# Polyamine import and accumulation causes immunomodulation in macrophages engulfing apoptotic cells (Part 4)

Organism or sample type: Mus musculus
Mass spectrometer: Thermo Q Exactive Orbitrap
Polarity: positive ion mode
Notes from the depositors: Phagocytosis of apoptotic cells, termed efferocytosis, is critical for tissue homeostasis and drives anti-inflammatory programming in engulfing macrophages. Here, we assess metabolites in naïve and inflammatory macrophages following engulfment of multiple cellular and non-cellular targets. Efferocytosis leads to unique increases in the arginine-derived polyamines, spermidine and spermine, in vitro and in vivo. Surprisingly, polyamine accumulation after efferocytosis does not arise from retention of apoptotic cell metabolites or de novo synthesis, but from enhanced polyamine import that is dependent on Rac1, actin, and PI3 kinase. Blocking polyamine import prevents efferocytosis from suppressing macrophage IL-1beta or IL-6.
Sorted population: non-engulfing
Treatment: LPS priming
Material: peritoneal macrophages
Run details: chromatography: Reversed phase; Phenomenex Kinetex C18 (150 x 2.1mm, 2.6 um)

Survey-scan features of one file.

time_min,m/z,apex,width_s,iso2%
0.74,420.987,2.4e5,2,-
0.74,141.014,2.0e5,6,-
0.74,268.103,1.9e5,1,-
0.74,180.086,1.9e5,3,-
0.74,75.045,1.5e5,6,-
0.74,330.820,1.5e5,5,-
0.74,458.859,1.2e5,2,-
0.74,256.898,1.0e5,3,-
0.74,136.062,1.0e5,30,-
0.74,292.914,8.9e4,4,-
0.74,312.952,8.8e4,3,-
0.74,145.097,8.7e4,27,-
0.74,119.090,8.7e4,8,-
0.74,228.232,8.1e4,60,-
0.74,179.063,7.7e4,11,-
0.74,158.154,7.4e4,5,-
0.75,121.040,6.0e5,2,-
0.75,137.046,3.8e5,2,-
0.75,261.036,3.7e5,4,-
0.75,196.961,1.4e5,4,-
0.75,392.820,1.1e5,4,-
0.75,226.128,1.4e5,3,-
0.75,147.076,1.3e5,2,-
0.75,148.042,1.1e5,3,-
0.76,110.522,1.4e5,5,-
0.76,265.022,7.1e4,2,-
0.76,414.970,5.5e4,1,-
0.76,309.993,5.3e4,1,-
0.76,198.097,1.0e6,3,-
0.76,159.113,6.8e5,51,-
0.76,332.932,3.2e5,5,-
0.76,315.079,3.1e5,1,-
0.76,316.993,1.1e5,2,-
0.76,326.161,1.1e5,3,-
0.76,307.996,1.0e5,2,-
0.76,117.074,8.2e4,30,-
0.76,164.070,6.7e4,60,-
0.76,218.943,6.1e4,3,-
0.76,136.112,5.9e4,9,-
0.76,119.086,5.6e4,28,-
